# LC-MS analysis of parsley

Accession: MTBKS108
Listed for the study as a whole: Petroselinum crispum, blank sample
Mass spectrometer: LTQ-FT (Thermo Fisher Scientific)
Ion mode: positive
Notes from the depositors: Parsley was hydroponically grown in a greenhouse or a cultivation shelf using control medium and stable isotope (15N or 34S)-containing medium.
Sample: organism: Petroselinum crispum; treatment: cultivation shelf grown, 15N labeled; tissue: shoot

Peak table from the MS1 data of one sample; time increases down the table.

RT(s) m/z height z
665 444.7943 4.6e4 -
665 1047.5010 4.2e4 -
665 913.5708 4.1e4 -
665 1100.5128 3.6e4 -
667 274.8731 6.5e4 -
667 796.7105 5.8e4 -
667 1048.5953 5.1e4 -
667 964.6333 5.1e4 -
667 702.6671 4.8e4 -
667 336.9487 4.3e4 -
667 830.7936 4.3e4 -
667 830.6562 4.3e4 -
667 946.6617 3.7e4 -
667 410.9854 3.6e4 -
668 206.8850 1.2e5 -
668 794.7124 1.0e5 -
668 878.6735 9.0e4 -
668 764.6658 8.5e4 -
668 710.7502 8.4e4 -
668 504.8716 6.4e4 -
668 208.8838 5.9e4 -
668 712.7491 5.6e4 -
668 672.7946 5.1e4 -
668 710.7018 4.4e4 1
668 746.6460 4.4e4 -
668 905.5820 4.1e4 -
668 782.6378 3.5e4 -
668 1123.2362 3.4e4 -
669 696.6783 1.2e5 -
669 669.6728 1.2e5 1
669 442.7960 1.1e5 -
669 846.6295 1.0e5 -
669 753.6343 9.9e4 1
669 798.6118 9.8e4 -
669 1032.5249 8.5e4 -
669 946.5646 8.4e4 1
669 962.6361 7.9e4 -
669 528.7559 7.9e4 -
669 584.7122 6.6e4 -
669 752.6355 6.2e4 -
669 619.7047 5.8e4 -
669 836.5965 5.8e4 -
669 420.9102 5.7e4 -
669 661.6847 5.7e4 1
669 821.6219 5.6e4 1
669 880.6715 4.9e4 -
669 1006.5184 4.7e4 -
669 786.6282 4.6e4 -
669 704.6657 4.4e4 -
669 744.6476 4.4e4 -
669 1115.4897 4.2e4 1
669 862.7000 4.1e4 -
669 955.5504 4.0e4 -
669 795.6629 3.8e4 -
669 1046.5955 3.5e4 -
669 628.7866 3.5e4 -
669 1031.5273 3.4e4 -
669 662.7322 3.4e4 -
671 1048.4995 1.3e5 -
671 762.6683 1.1e5 -
671 930.5918 1.1e5 1
671 668.6735 1.0e5 -
671 948.5638 9.5e4 -
671 426.8223 9.5e4 -
671 358.8347 9.1e4 -
671 882.5730 9.0e4 -
671 837.5946 7.7e4 1
671 1016.5508 7.3e4 -
671 1132.4608 6.8e4 -
671 1014.5538 6.4e4 -
671 585.7111 6.3e4 1
671 787.6270 5.6e4 1
671 737.6603 5.6e4 -
671 998.5793 5.6e4 -
671 1050.4996 5.1e4 -
671 921.5573 5.1e4 -
671 829.6086 4.9e4 1
671 866.5991 4.6e4 -
671 652.6999 4.6e4 -
671 745.6474 4.5e4 -
671 738.6588 4.5e4 -
671 746.6948 4.4e4 -
671 998.5323 4.4e4 -
671 828.6092 4.2e4 -
671 660.6865 4.2e4 -
671 1134.4579 3.9e4 -
671 618.7055 3.8e4 -
671 1082.5395 3.8e4 -
671 920.5573 3.8e4 -
671 870.5881 3.4e4 -
672 510.7840 1.2e5 -
672 714.6508 9.8e4 -
672 871.5894 4.8e4 -
672 914.6177 4.1e4 -
672 1114.4892 3.7e4 -
672 258.8995 3.7e4 -
673 672.6546 7.6e4 -
673 756.6163 5.4e4 -
675 854.5939 7.2e4 -
675 852.5963 7.1e4 -
